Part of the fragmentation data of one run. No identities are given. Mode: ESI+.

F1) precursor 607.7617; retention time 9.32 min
81.030: 50 | 99.078: 31 | 117.090: 100 | 175.133: 96 | 186.124: 91 | 215.144: 67 | 233.173: 58 | 244.167: 57 | 273.188: 38 | 389.247: 32

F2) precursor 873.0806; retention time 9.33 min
87.043: 24 | 117.089: 5 | 203.126: 6 | 849.575: 10 | 850.071: 6 | 850.580: 5 | 870.104: 39 | 870.605: 38 | 871.107: 24 | 873.080: 100

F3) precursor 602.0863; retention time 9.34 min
81.030: 41 | 99.080: 19 | 117.090: 100 | 175.133: 42 | 186.123: 49 | 215.147: 27 | 233.175: 36 | 244.166: 27 | 247.831: 29 | 273.185: 21

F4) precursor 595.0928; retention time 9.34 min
81.029: 33 | 99.080: 22 | 115.074: 28 | 117.090: 100 | 175.132: 77 | 186.125: 38 | 215.146: 21 | 233.175: 34 | 244.165: 26 | 310.312: 27

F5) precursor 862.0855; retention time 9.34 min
87.043: 100 | 117.089: 15 | 145.084: 11 | 175.132: 15 | 200.123: 12 | 203.127: 22 | 229.143: 11 | 233.175: 18 | 258.162: 14 | 287.188: 13

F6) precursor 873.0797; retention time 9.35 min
87.042: 21 | 117.090: 5 | 203.126: 5 | 261.170: 4 | 849.576: 10 | 850.080: 8 | 870.102: 36 | 870.602: 30 | 871.105: 20 | 873.081: 100

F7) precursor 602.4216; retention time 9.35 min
81.030: 46 | 117.090: 100 | 175.133: 54 | 186.126: 44 | 215.144: 41 | 233.172: 56 | 244.167: 32 | 302.207: 32 | 389.252: 34 | 505.332: 38

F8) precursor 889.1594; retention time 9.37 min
115.074: 20 | 117.090: 100 | 175.132: 64 | 186.123: 24 | 215.144: 30 | 233.174: 44 | 244.166: 36 | 273.187: 32 | 302.209: 27 | 887.601: 53

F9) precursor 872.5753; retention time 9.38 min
87.043: 21 | 117.090: 3 | 203.128: 6 | 849.576: 8 | 850.077: 8 | 850.575: 4 | 869.633: 3 | 870.105: 37 | 870.606: 43 | 872.579: 100

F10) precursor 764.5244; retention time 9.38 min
117.090: 18 | 157.121: 10 | 438.287: 10 | 447.292: 11 | 467.311: 11 | 554.371: 10 | 737.498: 12 | 762.540: 31 | 762.875: 33 | 764.529: 100

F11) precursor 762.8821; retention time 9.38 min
99.079: 48 | 117.089: 54 | 175.134: 44 | 233.171: 36 | 467.311: 30 | 496.337: 30 | 621.415: 29 | 679.461: 43 | 737.499: 37 | 762.878: 100

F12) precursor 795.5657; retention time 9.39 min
99.080: 34 | 157.124: 74 | 206.138: 29 | 215.163: 29 | 227.197: 30 | 264.184: 38 | 791.537: 56 | 792.035: 100 | 792.542: 42 | 793.497: 51

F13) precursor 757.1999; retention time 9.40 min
99.079: 56 | 101.095: 57 | 117.091: 60 | 175.130: 81 | 233.175: 56 | 409.260: 68 | 447.293: 100 | 505.331: 75 | 563.377: 66 | 621.416: 57

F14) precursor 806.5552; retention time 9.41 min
99.079: 5 | 117.091: 4 | 157.120: 10 | 215.163: 4 | 235.158: 5 | 802.606: 4 | 803.566: 3 | 804.080: 25 | 804.584: 34 | 806.556: 100

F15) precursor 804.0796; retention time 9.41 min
81.030: 15 | 99.079: 12 | 117.090: 10 | 157.124: 41 | 215.166: 16 | 235.160: 10 | 351.248: 14 | 801.604: 100 | 802.103: 19 | 804.078: 99

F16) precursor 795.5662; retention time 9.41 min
99.079: 69 | 157.121: 90 | 206.139: 52 | 227.202: 25 | 235.160: 41 | 293.204: 27 | 791.535: 94 | 792.037: 100 | 792.534: 46 | 793.500: 28

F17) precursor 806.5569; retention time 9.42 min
99.079: 5 | 117.090: 3 | 157.121: 7 | 175.133: 2 | 206.139: 3 | 215.164: 3 | 233.173: 3 | 804.080: 31 | 804.584: 29 | 806.557: 100

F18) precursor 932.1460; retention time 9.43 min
81.030: 5 | 101.071: 5 | 117.089: 6 | 175.133: 7 | 928.662: 5 | 929.170: 27 | 929.671: 25 | 930.174: 13 | 930.642: 17 | 932.146: 100

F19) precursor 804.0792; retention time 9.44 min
99.079: 23 | 115.075: 9 | 157.121: 31 | 206.140: 8 | 215.161: 8 | 235.161: 8 | 795.554: 7 | 801.602: 34 | 802.102: 9 | 804.077: 100

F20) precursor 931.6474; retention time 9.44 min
101.070: 4 | 117.089: 6 | 175.132: 5 | 233.174: 3 | 389.253: 2 | 928.161: 4 | 928.658: 4 | 929.169: 24 | 929.668: 24 | 931.644: 100

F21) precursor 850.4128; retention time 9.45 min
223.106: 23 | 285.064: 26 | 299.118: 53 | 355.137: 81 | 356.137: 23 | 359.097: 29 | 371.171: 100 | 372.173: 34 | 445.204: 47 | 446.206: 23

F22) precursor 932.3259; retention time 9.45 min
117.112: 5 | 175.166: 3 | 233.219: 4 | 928.329: 2 | 928.833: 3 | 929.347: 22 | 929.848: 25 | 930.352: 13 | 930.823: 15 | 932.325: 100

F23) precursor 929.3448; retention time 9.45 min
81.046: 7 | 117.112: 23 | 175.166: 20 | 233.220: 15 | 244.217: 6 | 371.314: 6 | 563.481: 6 | 926.864: 17 | 927.363: 15 | 929.347: 100

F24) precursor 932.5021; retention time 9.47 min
117.134: 5 | 175.199: 4 | 233.262: 3 | 928.524: 2 | 929.005: 3 | 929.524: 26 | 930.025: 29 | 930.527: 19 | 930.998: 14 | 932.504: 100

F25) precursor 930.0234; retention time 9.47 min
99.119: 6 | 117.135: 31 | 175.199: 20 | 233.268: 14 | 291.327: 9 | 389.400: 7 | 927.041: 20 | 927.550: 10 | 928.050: 9 | 930.024: 100

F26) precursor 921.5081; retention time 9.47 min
115.119: 19 | 117.134: 100 | 175.199: 77 | 215.225: 20 | 233.263: 51 | 244.259: 29 | 273.290: 26 | 302.323: 26 | 917.473: 38 | 917.979: 21

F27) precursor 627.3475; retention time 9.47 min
81.060: 46 | 117.134: 100 | 175.199: 41 | 186.193: 41 | 215.228: 44 | 233.261: 42 | 244.259: 33 | 247.923: 24 | 273.290: 22 | 625.740: 30

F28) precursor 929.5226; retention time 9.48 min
101.133: 5 | 115.116: 6 | 117.135: 23 | 175.199: 16 | 186.194: 5 | 233.261: 7 | 447.463: 5 | 927.037: 14 | 927.551: 16 | 929.521: 100

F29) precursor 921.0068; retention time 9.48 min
117.135: 100 | 175.198: 92 | 186.194: 31 | 215.226: 42 | 233.263: 57 | 244.258: 40 | 273.291: 27 | 916.971: 41 | 917.480: 35 | 917.976: 28

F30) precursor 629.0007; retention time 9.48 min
81.061: 7 | 117.135: 13 | 175.199: 6 | 186.195: 8 | 215.229: 5 | 233.263: 7 | 244.259: 5 | 302.323: 4 | 625.740: 4 | 628.998: 100

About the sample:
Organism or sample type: Homo sapiens
Mass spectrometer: maXis
Run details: material: feces
Study: Danone fermentation study
Repository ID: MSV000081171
